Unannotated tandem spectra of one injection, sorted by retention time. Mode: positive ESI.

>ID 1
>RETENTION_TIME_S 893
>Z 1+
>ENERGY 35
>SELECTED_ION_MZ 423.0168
231.0548(15.5)
317.1756(13.7)
361.1632(6.4)
387.1499(13.2)
405.0985(100.0)

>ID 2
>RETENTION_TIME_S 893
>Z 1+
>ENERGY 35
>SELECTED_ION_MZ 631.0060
318.9849(3.5)
409.1791(5.2)
423.0354(13.9)
438.1429(9.5)
439.1738(100.0)
613.3679(4.3)

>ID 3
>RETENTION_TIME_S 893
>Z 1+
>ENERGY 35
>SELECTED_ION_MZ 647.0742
420.9980(9.6)
437.1001(7.0)
439.0775(100.0)
454.4654(11.9)
455.2653(44.5)

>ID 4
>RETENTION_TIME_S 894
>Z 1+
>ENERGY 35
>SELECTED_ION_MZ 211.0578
174.9136(6.5)
192.9002(100.0)
193.9531(6.2)

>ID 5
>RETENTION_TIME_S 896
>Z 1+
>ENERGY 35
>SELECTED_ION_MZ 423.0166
230.9991(13.4)
317.1073(9.4)
335.0693(3.5)
361.0464(6.9)
387.1307(11.2)
405.1298(100.0)

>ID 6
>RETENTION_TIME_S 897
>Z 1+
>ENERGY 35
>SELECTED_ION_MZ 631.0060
420.9973(4.7)
422.7969(6.7)
437.9583(12.6)
439.0390(100.0)

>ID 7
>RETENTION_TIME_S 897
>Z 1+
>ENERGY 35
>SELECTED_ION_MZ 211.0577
174.9329(6.5)
192.8739(100.0)
193.9641(7.5)

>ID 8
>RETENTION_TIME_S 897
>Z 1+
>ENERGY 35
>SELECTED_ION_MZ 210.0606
174.8984(6.7)
192.8782(100.0)

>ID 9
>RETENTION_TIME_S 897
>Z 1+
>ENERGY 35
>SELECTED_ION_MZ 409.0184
319.0718(13.6)
347.0877(8.4)
362.9746(6.8)
373.1052(3.9)
390.3618(9.8)
391.0574(100.0)

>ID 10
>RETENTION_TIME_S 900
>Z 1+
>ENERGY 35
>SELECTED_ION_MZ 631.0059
421.0936(13.2)
423.2626(6.4)
438.0705(14.0)
439.1677(100.0)
469.1005(3.2)

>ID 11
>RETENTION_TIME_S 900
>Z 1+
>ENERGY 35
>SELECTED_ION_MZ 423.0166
230.9964(18.3)
317.1997(12.2)
361.0280(9.8)
387.1969(10.5)
405.2017(100.0)

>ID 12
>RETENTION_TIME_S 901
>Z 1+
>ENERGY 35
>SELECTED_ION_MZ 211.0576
174.9376(7.1)
192.8912(100.0)
193.9507(5.7)

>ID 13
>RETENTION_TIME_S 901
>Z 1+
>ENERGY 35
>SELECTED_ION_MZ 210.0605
174.9032(6.1)
192.9376(100.0)

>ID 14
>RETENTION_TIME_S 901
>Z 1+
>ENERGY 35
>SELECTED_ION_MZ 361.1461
126.9149(4.2)
144.9838(3.5)
162.8732(4.2)
181.0081(4.3)
199.0674(3.8)
288.9044(17.9)
306.8674(12.4)
324.7966(100.0)
325.9453(8.3)
341.9896(9.7)
342.8673(67.5)
343.9694(6.4)

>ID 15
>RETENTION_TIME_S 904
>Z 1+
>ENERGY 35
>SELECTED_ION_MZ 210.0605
174.9450(6.3)
192.8716(100.0)

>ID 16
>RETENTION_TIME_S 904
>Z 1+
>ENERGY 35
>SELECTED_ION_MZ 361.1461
127.0404(5.4)
145.0169(3.9)
162.8466(4.2)
180.9875(5.7)
199.0278(4.8)
258.7740(6.5)
276.7419(5.1)
288.8338(20.3)
306.8105(11.4)
324.1963(24.6)
324.9326(100.0)
326.0307(9.8)
342.2520(20.0)
342.9644(79.9)
344.0243(5.4)

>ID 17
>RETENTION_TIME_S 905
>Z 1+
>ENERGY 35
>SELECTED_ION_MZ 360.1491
127.0396(6.4)
162.9893(4.6)
179.9984(5.9)
198.0594(4.5)
258.8826(5.9)
288.9599(14.8)
307.0665(9.2)
324.1017(10.4)
324.9369(100.0)
341.4201(6.5)
342.3533(11.1)
343.0001(53.2)

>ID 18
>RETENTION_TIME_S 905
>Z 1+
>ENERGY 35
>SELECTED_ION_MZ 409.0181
319.0902(11.0)
347.1168(7.4)
363.1396(6.0)
373.2019(4.3)
391.0074(100.0)

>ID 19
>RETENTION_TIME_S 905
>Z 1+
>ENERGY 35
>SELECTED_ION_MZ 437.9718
394.1005(100.0)
419.0212(16.4)
420.0343(4.0)

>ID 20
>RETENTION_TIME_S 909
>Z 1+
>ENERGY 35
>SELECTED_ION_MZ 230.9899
71.0481(11.2)
124.9971(5.3)
143.0756(100.0)
152.1496(3.7)
159.0160(3.8)
171.1099(7.3)
203.1157(3.8)

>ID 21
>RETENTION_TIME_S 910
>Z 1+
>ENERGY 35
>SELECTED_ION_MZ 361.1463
127.0477(3.6)
144.9726(6.9)
163.0458(3.4)
181.1099(5.5)
199.1521(4.6)
258.8121(3.7)
276.7731(5.4)
288.8996(17.7)
306.8560(11.4)
323.1732(3.5)
324.2860(21.1)
324.9146(100.0)
325.9707(11.0)
342.2718(15.4)
342.9749(79.9)
343.9270(6.5)

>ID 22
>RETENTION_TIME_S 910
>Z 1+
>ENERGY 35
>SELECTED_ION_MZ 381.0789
201.0425(95.8)
206.1950(8.0)
219.1192(100.0)
246.9225(3.5)
275.1497(5.8)
290.9563(6.9)
305.1814(3.9)
316.2997(12.5)
321.1848(5.4)
336.1275(3.6)
353.0181(3.8)
362.8715(80.9)

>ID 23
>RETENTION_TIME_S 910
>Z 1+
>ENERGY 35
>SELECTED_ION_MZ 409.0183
319.0189(11.3)
346.9881(8.4)
363.0869(5.9)
373.0648(4.7)
390.9956(100.0)

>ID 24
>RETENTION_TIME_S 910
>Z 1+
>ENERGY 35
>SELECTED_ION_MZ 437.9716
394.0523(100.0)
419.0400(13.1)
420.0945(4.6)

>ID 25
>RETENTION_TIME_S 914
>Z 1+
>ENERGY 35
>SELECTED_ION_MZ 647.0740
421.0780(8.4)
439.0217(100.0)
454.3022(7.5)
455.1476(47.2)

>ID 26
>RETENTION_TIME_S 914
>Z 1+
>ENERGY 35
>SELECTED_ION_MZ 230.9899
71.0204(11.0)
115.0286(6.7)
142.9763(100.0)
171.0262(8.3)
202.8192(5.0)
213.0553(12.9)

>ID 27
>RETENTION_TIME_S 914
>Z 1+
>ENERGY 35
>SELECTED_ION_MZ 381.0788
178.8953(3.4)
201.0858(62.6)
206.9388(5.3)
218.9991(46.7)
247.1223(5.8)
274.9896(21.6)
276.8515(3.9)
291.0357(5.1)
319.1508(11.4)
345.2171(3.1)
361.8461(4.4)
363.0007(100.0)

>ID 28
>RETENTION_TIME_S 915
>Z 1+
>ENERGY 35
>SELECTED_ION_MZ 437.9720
394.0227(100.0)
419.0103(16.0)
420.0496(4.9)

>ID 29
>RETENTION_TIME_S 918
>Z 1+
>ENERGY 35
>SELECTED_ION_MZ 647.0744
421.1138(6.3)
437.1130(3.6)
439.0054(100.0)
454.5526(9.3)
455.2098(33.0)

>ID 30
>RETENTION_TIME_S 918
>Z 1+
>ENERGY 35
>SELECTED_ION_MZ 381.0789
201.0289(47.8)
219.0406(50.9)
247.1358(7.4)
249.0366(3.5)
275.0213(10.3)
290.2971(3.1)
318.9091(12.8)
321.2398(3.6)
336.0150(4.8)
337.0630(5.7)
344.9938(15.8)
363.0849(100.0)

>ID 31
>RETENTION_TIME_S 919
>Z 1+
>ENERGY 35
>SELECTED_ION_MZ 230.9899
71.0038(22.0)
114.8470(3.4)
125.0187(5.7)
127.1101(3.8)
142.9982(100.0)
169.1318(6.5)
171.1137(10.1)
189.8754(3.1)
213.1462(4.6)

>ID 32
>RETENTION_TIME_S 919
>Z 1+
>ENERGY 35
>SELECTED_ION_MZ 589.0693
277.0475(13.8)
306.9128(22.8)
319.0677(5.6)
336.9532(8.4)
366.9738(24.2)
373.0684(4.0)
390.9777(14.6)
396.9615(24.4)
409.0980(64.6)
427.0479(100.0)
571.2599(6.7)

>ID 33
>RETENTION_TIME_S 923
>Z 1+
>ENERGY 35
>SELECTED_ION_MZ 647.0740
421.1143(5.6)
437.1153(4.7)
439.2145(100.0)
455.2296(50.5)

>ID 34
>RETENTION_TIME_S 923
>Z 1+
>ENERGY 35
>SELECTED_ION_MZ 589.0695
277.0233(11.8)
307.1077(19.6)
319.0350(5.0)
337.0466(8.4)
366.9996(26.8)
373.1448(3.0)
391.0142(13.8)
396.9633(21.6)
409.0456(62.7)
427.0491(100.0)
571.0626(7.7)

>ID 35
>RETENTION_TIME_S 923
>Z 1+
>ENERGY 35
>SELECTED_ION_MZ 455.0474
319.0855(3.1)
349.1483(15.5)
393.1433(6.6)
419.1986(12.2)
437.0684(100.0)

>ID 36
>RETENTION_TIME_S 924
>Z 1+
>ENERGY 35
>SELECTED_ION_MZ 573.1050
261.0297(3.3)
321.0128(14.3)
337.1157(3.3)
365.3909(3.2)
380.9827(17.3)
393.0338(11.0)
411.2630(3.3)
439.0595(7.0)
469.2513(4.7)
537.2816(17.9)
555.1860(100.0)
555.8180(3.2)
557.2782(5.4)

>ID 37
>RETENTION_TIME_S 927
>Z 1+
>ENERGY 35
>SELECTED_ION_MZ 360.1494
127.0046(3.9)
145.0331(3.4)
162.9756(5.3)
179.9605(5.5)
197.9605(5.2)
289.1158(15.4)
306.8248(12.2)
324.0530(10.1)
324.8615(100.0)
341.8876(6.4)
342.9380(64.8)

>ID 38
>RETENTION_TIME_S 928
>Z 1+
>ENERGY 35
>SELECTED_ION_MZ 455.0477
349.0822(16.6)
351.1679(3.3)
393.1709(5.6)
419.1689(11.9)
437.0201(100.0)

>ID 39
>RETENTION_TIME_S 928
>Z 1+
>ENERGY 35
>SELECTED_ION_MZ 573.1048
260.9817(10.8)
320.3677(3.8)
321.2346(8.5)
350.7538(3.2)
365.0299(24.0)
375.1959(5.5)
380.9573(30.2)
393.1201(16.4)
399.0476(3.2)
411.1614(10.0)
437.1851(4.4)
439.1475(21.9)
451.1373(4.1)
469.2994(5.3)
493.3348(6.3)
537.1923(14.9)
555.2874(100.0)
557.0795(3.0)

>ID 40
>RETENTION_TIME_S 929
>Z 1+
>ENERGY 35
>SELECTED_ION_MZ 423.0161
215.1040(4.1)
261.1143(3.2)
317.1663(16.6)
361.0319(7.9)
387.1551(19.0)
405.1326(100.0)

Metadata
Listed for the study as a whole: Petroselinum crispum, blank sample
Instrument: LTQ-FT (Thermo Fisher Scientific)
Run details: treatment: cultivation shelf grown, 15N labeled; cultivar: Paramount; tissue: root; organism: Petroselinum crispum
Dataset: LC-MS analysis of parsley
Accession: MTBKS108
